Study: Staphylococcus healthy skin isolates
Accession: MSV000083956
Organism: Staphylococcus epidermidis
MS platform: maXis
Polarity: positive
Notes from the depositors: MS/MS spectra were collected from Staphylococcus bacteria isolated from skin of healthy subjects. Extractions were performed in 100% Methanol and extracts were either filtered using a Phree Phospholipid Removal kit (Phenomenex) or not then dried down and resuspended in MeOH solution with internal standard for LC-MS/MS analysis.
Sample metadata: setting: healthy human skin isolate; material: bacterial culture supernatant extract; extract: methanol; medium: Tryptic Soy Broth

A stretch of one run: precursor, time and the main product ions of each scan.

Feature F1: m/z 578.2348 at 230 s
# m/z	int
110.070	264
227.117	329
229.131	252
229.157	1000
230.116	301
244.129	403
245.104	266
246.123	236
324.140	655
578.242	756

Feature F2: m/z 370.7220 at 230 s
# m/z	int
147.072	167
160.110	209
169.132	139
227.104	167
228.109	146
244.131	1000
245.139	119
273.196	256
274.204	186
301.187	381

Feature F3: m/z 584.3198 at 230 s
# m/z	int
116.070	362
211.145	662
229.154	1000
231.125	857
259.119	572
263.146	319
326.208	998
360.191	271
383.230	327
584.319	437

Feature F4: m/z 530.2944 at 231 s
# m/z	int
195.113	168
215.140	122
226.122	96
229.153	1000
244.129	127
283.103	106
284.134	101
346.197	110
388.180	99
530.298	633

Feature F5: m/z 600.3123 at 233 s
# m/z	int
183.149	305
229.156	541
230.114	776
247.118	911
275.115	631
326.209	614
360.191	608
372.169	567
485.252	1000
600.317	754

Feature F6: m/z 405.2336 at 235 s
# m/z	int
147.078	175
223.144	74
227.104	207
229.134	73
229.163	60
244.129	1000
245.129	64
324.200	115
342.217	200
370.210	247

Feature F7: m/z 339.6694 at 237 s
# m/z	int
116.055	156
116.070	394
212.051	238
212.118	182
231.130	170
239.066	156
258.065	818
292.127	191
325.136	1000
326.146	203

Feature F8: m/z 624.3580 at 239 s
# m/z	int
116.070	116
229.155	1000
230.162	100
244.134	104
287.953	79
368.210	75
540.007	100
621.946	95
622.030	787
624.363	78

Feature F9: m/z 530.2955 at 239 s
# m/z	int
116.073	492
215.133	169
227.123	365
229.154	1000
255.120	221
256.152	201
283.103	235
380.152	235
511.257	262
530.297	479

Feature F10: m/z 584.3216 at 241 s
# m/z	int
116.069	201
183.146	356
211.143	417
231.122	471
259.120	431
326.203	1000
356.166	273
360.186	218
469.256	446
584.314	272

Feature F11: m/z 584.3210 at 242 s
# m/z	int
183.153	597
211.143	296
229.158	348
230.112	356
231.128	972
326.209	1000
344.181	678
360.190	481
469.256	418
470.251	301

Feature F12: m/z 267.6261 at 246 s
# m/z	int
110.069	488
126.114	266
167.060	870
168.054	391
185.069	1000
187.086	285
207.160	329
213.059	526
260.118	285
262.135	271

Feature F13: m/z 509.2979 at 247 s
# m/z	int
116.070	221
183.147	141
199.150	133
215.145	119
229.151	419
281.152	678
282.155	107
394.231	1000
395.236	292
509.299	289

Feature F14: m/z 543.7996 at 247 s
# m/z	int
116.070	1000
120.059	119
173.126	98
211.142	94
229.155	335
230.157	95
255.118	79
261.129	96
386.182	80
477.262	115

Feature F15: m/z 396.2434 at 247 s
# m/z	int
185.107	91
197.059	82
212.109	148
213.077	110
229.154	1000
230.158	93
280.133	156
308.142	118
325.174	95
353.203	176

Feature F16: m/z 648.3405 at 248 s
# m/z	int
116.072	140
215.148	137
229.132	158
229.156	1000
230.115	171
230.160	299
244.132	141
284.124	130
295.117	203
420.194	134

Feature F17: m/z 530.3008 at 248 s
# m/z	int
116.072	145
155.090	172
183.150	173
215.144	111
217.136	93
229.155	1000
230.160	278
244.129	104
271.183	103
394.252	104

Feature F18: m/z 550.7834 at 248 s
# m/z	int
116.074	121
183.148	176
217.140	103
229.151	183
230.116	1000
244.130	107
245.127	108
252.134	123
327.194	131
365.211	271

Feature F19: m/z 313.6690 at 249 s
# m/z	int
116.072	889
160.050	177
178.063	126
200.165	367
206.055	408
273.134	1000
274.140	196
277.216	103
295.224	156
301.133	618

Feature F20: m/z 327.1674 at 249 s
# m/z	int
116.074	364
159.092	293
169.129	488
185.165	517
213.163	620
244.129	1000
245.127	426
283.073	322
285.271	364
313.163	314

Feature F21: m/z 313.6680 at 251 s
# m/z	int
116.070	659
160.054	415
200.162	161
206.060	803
207.062	161
268.090	159
273.034	190
273.133	1000
277.211	313
301.125	495

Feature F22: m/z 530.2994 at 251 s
# m/z	int
116.068	206
155.078	147
227.118	140
229.153	1000
245.116	223
255.106	159
279.138	202
302.151	262
384.134	171
413.205	143

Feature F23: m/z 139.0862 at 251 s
# m/z	int
109.070	214
139.087	1000

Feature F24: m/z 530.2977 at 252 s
# m/z	int
110.101	163
116.070	264
155.084	209
155.149	161
156.083	184
169.128	172
229.153	807
230.159	315
284.145	241
530.294	1000

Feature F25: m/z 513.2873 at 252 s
# m/z	int
171.151	439
215.140	692
227.099	269
229.156	394
245.115	1000
246.120	281
283.108	226
383.233	256
403.193	222
465.300	238

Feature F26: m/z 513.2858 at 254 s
# m/z	int
227.101	236
229.145	355
230.160	246
244.134	256
245.112	1000
255.114	242
257.141	254
326.208	341
403.181	229
511.236	221

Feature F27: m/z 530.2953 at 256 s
# m/z	int
116.070	156
127.089	169
215.131	142
229.153	1000
230.160	161
283.088	163
284.132	177
376.226	146
527.287	211
530.292	787

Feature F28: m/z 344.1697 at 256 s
# m/z	int
169.134	596
175.012	482
203.092	518
215.141	1000
223.150	561
229.146	781
230.111	974
248.072	456
249.150	658
300.067	675

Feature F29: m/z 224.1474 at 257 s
# m/z	int
97.047	255
133.053	139
133.076	151
159.969	76
201.132	1000
202.122	68
224.150	430

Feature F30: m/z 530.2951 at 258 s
# m/z	int
166.084	264
218.124	209
229.157	1000
230.157	237
244.134	223
263.139	157
264.162	239
265.166	255
299.145	269
530.298	664

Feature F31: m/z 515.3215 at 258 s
# m/z	int
116.071	370
160.112	225
171.150	352
199.145	259
215.139	286
229.156	939
245.112	1000
301.192	521
342.184	336
515.318	749

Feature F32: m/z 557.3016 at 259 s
# m/z	int
160.111	113
183.151	115
229.158	227
244.126	257
245.114	1000
259.172	122
263.136	142
342.177	162
360.196	338
455.263	141

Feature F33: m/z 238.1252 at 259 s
# m/z	int
117.078	33
163.078	60
163.120	174
205.064	207
238.126	1000

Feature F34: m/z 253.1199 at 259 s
# m/z	int
131.055	350
206.062	207
207.120	1000
208.124	257
235.156	221
251.176	429

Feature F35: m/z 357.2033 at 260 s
# m/z	int
86.097	188
132.103	157
199.076	89
229.154	1000
230.159	137
247.096	142
247.118	177
248.120	127
275.114	379
276.120	114

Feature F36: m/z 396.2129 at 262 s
# m/z	int
106.047	136
183.152	230
197.128	133
211.146	181
229.115	154
229.152	1000
240.043	133
258.063	243
325.137	467
353.137	258

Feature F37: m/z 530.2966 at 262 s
# m/z	int
116.069	124
188.040	71
206.051	87
229.104	61
229.156	1000
275.094	68
303.146	73
371.185	64
481.206	64
530.296	223

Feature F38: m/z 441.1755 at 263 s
# m/z	int
167.058	141
185.073	267
213.074	167
248.125	152
266.127	1000
267.130	172
294.089	166
294.119	432
324.095	135
439.284	229

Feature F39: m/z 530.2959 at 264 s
# m/z	int
155.078	288
183.143	356
215.146	388
228.132	297
229.155	1000
230.154	415
244.129	274
272.146	320
288.175	311
524.219	292

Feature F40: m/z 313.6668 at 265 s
# m/z	int
116.071	1000
117.074	77
183.148	128
188.046	199
206.055	96
211.144	116
231.115	152
273.134	806
274.138	101
301.131	354

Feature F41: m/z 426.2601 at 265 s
# m/z	int
184.139	98
214.110	105
215.140	1000
229.148	95
244.126	93
250.122	117
286.171	127
309.178	305
409.255	117
411.128	124

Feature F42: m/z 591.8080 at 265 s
# m/z	int
217.145	58
227.102	58
229.124	79
229.153	96
244.123	78
245.114	1000
246.121	132
328.191	62
342.183	160
583.336	59

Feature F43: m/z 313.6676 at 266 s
# m/z	int
116.069	1000
183.154	535
189.116	256
200.154	284
205.069	414
216.999	302
231.128	330
251.143	354
273.136	795
301.122	525

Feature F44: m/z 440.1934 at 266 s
# m/z	int
167.058	134
185.072	59
186.072	47
195.041	46
213.069	73
280.146	861
281.146	88
308.141	1000
309.136	103
440.190	189

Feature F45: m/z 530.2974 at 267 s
# m/z	int
169.101	175
197.129	198
229.103	178
229.156	701
230.155	359
235.099	186
257.159	198
283.114	198
302.150	243
530.295	1000

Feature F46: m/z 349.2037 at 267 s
# m/z	int
95.084	224
116.066	177
178.971	243
211.139	306
229.117	237
229.152	984
230.163	249
231.122	1000
259.115	877
279.182	177

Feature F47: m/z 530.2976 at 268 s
# m/z	int
132.109	125
147.086	108
193.135	159
201.125	109
229.155	1000
326.179	125
341.250	109
344.256	114
399.214	149
530.296	659

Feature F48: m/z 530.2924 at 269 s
# m/z	int
199.074	156
215.131	196
229.155	1000
230.163	185
251.150	172
255.119	169
302.137	165
398.220	305
463.194	162
530.291	384

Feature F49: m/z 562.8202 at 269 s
# m/z	int
118.069	313
171.135	307
199.112	313
199.141	614
229.111	337
229.155	668
230.164	271
342.176	286
344.170	1000
455.272	395

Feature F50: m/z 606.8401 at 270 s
# m/z	int
227.100	246
259.181	170
287.180	148
326.182	110
342.178	133
344.183	1000
345.183	112
455.246	81
583.320	205
584.331	78

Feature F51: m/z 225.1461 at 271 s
# m/z	int
123.086	596
182.088	333
191.890	631
195.100	1000

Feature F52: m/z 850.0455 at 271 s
# m/z	int
229.153	90
259.142	90
318.162	91
326.190	85
392.189	97
675.988	137
807.995	1000
808.978	100
809.023	147
850.047	172

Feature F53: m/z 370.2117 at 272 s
# m/z	int
178.059	207
183.152	146
188.049	141
206.057	177
211.146	132
229.155	973
230.155	164
273.135	1000
274.130	228
301.132	426

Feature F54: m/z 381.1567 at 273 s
# m/z	int
105.034	680
223.078	194
229.159	220
231.132	269
273.059	185
274.137	143
301.127	185
302.139	161
344.177	271
381.157	1000

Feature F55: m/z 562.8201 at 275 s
# m/z	int
199.110	749
199.145	607
227.102	963
229.114	479
229.153	790
245.134	726
263.113	530
344.178	1000
345.182	470
555.332	625

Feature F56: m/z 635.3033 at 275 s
# m/z	int
116.076	212
229.155	238
233.130	207
357.129	175
357.180	1000
421.310	175
492.242	234
520.240	926
521.239	257
635.308	222

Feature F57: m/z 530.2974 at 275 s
# m/z	int
121.066	194
183.156	367
203.082	242
206.036	200
224.083	236
229.131	209
229.158	1000
270.180	194
281.180	215
312.193	191

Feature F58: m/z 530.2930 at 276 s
# m/z	int
166.084	267
199.147	232
215.137	368
216.141	228
229.158	754
230.156	432
237.106	396
260.122	267
377.218	256
530.297	1000

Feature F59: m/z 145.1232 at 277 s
# m/z	int
89.047	68
89.062	207
90.066	111
93.035	88
103.078	142
117.091	51
118.047	66
145.120	1000

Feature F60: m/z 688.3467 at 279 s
# m/z	int
183.151	417
211.148	199
229.156	325
268.072	168
326.206	626
335.151	1000
363.148	523
460.190	188
573.278	478
688.336	333

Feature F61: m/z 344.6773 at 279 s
# m/z	int
116.048	164
116.069	1000
222.068	649
223.074	190
229.159	208
240.078	655
268.067	331
334.233	164
335.149	972
336.158	323

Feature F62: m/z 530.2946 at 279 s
# m/z	int
155.081	312
229.158	1000
230.156	235
233.116	208
274.137	228
283.102	369
326.234	279
376.064	279
474.295	238
530.293	795

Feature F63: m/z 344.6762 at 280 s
# m/z	int
116.071	1000
176.015	108
202.104	107
223.155	137
229.152	222
243.143	131
268.071	169
327.187	98
335.156	341
337.146	98

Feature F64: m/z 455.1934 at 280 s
# m/z	int
120.952	115
167.062	134
185.079	137
213.068	114
215.070	129
215.133	183
280.146	1000
281.147	275
308.137	700
309.141	183

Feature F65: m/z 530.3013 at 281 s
# m/z	int
165.140	103
187.143	99
197.128	121
215.158	143
229.156	1000
244.137	108
255.120	157
263.065	161
294.109	97
342.172	139

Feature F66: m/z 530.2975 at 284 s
# m/z	int
185.132	210
186.116	271
215.088	268
215.133	226
229.159	1000
235.140	226
257.200	338
328.176	207
441.201	204
530.296	653

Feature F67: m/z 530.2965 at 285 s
# m/z	int
138.909	304
184.139	332
185.129	323
188.060	314
207.153	400
215.131	332
227.122	459
229.158	773
244.122	304
530.303	1000

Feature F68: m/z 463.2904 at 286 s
# m/z	int
221.168	248
233.188	198
249.162	1000
250.101	148
265.034	148
275.112	205
334.026	211
363.198	201
461.297	164
463.293	171

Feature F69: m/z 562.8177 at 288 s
# m/z	int
116.067	445
118.088	890
167.113	359
171.140	459
199.141	1000
306.129	402
342.186	550
344.181	799
345.184	675
358.213	526

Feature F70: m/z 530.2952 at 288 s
# m/z	int
84.079	218
155.085	242
213.158	179
229.157	1000
230.158	424
253.136	182
356.264	185
376.225	176
436.710	212
527.409	194

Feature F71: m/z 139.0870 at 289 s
# m/z	int
96.064	226
109.086	148
121.074	190
139.090	1000

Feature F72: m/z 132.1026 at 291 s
# m/z	int
86.096	90
97.067	113
116.970	54
132.104	1000

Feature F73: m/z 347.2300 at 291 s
# m/z	int
110.071	264
116.073	174
155.165	124
179.140	188
200.166	1000
200.199	118
234.156	253
251.152	236
345.244	132
347.233	183

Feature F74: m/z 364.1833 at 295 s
# m/z	int
116.050	132
116.069	1000
117.076	261
118.080	132
164.935	144
234.091	148
261.081	294
262.085	123
307.084	208
317.105	162

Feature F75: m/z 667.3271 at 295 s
# m/z	int
213.069	49
264.114	458
265.117	44
292.109	1000
293.114	219

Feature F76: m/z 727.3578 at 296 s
# m/z	int
183.151	194
211.144	479
261.077	544
307.084	293
326.205	686
327.214	177
374.160	1000
375.160	326
402.163	364
727.360	455

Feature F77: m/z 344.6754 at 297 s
# m/z	int
105.032	72
116.072	1000
117.076	117
211.146	69
229.155	86
250.067	105
267.090	141
268.072	467
335.150	801
336.154	243

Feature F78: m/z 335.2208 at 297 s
# m/z	int
99.040	582
144.032	776
185.072	985
212.115	612
214.079	1000
244.135	746
247.858	537
260.997	627
265.118	552
271.129	687

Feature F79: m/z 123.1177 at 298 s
# m/z	int
107.068	181
123.118	1000

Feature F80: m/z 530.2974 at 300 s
# m/z	int
101.104	235
116.062	218
129.105	186
227.192	260
229.154	1000
233.144	218
251.083	211
282.182	214
382.186	246
392.087	200

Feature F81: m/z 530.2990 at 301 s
# m/z	int
120.084	636
161.063	318
172.958	277
187.142	289
201.115	260
229.158	1000
239.180	405
302.150	459
425.241	244
530.293	450

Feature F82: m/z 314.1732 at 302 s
# m/z	int
129.088	143
167.058	100
249.180	78
254.061	100
266.126	94
267.129	106
289.086	286
299.259	76
312.142	102
314.177	1000

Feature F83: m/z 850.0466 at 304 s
# m/z	int
232.910	98
246.919	133
259.952	87
451.951	161
543.971	90
675.977	112
787.114	80
808.005	1000
809.003	150
850.050	318

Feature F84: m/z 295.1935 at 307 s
# m/z	int
85.028	102
175.111	97
176.115	124
195.173	113
221.079	93
221.114	604
222.123	202
239.135	335
293.208	94
295.191	1000

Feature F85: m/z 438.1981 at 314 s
# m/z	int
118.082	343
173.132	420
212.094	385
244.169	296
258.098	349
299.016	219
346.158	201
375.156	284
406.177	326
438.199	1000

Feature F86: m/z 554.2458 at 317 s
# m/z	int
169.016	163
213.065	130
250.064	113
250.097	774
280.147	266
298.102	1000
326.097	810
327.103	335
499.287	151
552.238	159

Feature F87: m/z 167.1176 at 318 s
# m/z	int
125.950	387
125.991	577
149.062	540
167.120	1000

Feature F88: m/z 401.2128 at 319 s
# m/z	int
229.039	133
229.153	1000
230.156	297
231.124	121
259.126	121
268.076	481
335.149	490
354.112	138
363.119	136
363.159	318

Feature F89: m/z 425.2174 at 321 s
# m/z	int
167.056	226
185.065	396
260.840	205
266.128	979
280.143	1000
294.127	355
308.137	944
309.146	199
331.220	223
425.215	677

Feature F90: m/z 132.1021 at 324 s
# m/z	int
86.097	1000

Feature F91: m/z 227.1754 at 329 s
# m/z	int
117.029	437
156.070	476
166.050	1000
166.087	136
181.101	408
200.101	592
209.191	466
211.105	893

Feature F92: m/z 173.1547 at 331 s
# m/z	int
83.977	186
84.960	218
128.090	377
128.108	286
132.104	250
173.157	1000

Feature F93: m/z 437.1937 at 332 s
# m/z	int
132.099	178
153.098	102
185.080	149
201.118	126
210.920	122
224.173	102
240.959	99
295.202	120
404.127	102
437.200	1000

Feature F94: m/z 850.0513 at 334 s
# m/z	int
157.994	100
299.907	107
319.931	220
329.971	131
460.992	96
675.978	295
695.842	100
807.992	1000
809.007	245
850.040	364

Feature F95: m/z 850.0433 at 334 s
# m/z	int
197.124	122
591.763	130
603.908	119
659.105	128
675.918	146
675.975	247
676.964	130
807.906	162
808.000	1000
809.012	333

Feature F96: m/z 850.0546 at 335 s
# m/z	int
236.954	127
256.967	106
339.938	177
583.953	107
606.308	104
807.901	177
808.003	1000
809.028	154
810.036	122
850.054	465

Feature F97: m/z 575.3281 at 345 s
# m/z	int
106.049	116
159.111	97
164.928	95
212.108	92
215.144	88
231.014	131
279.099	123
299.162	1000
300.166	128
321.197	100

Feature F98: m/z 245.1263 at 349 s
# m/z	int
124.091	216
181.097	144
217.137	141
226.210	163
228.110	134
229.183	114
245.126	1000

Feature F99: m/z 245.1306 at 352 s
# m/z	int
163.113	132
227.126	231
243.285	263
245.131	1000

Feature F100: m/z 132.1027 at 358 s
# m/z	int
86.090	214
100.067	330
132.100	1000
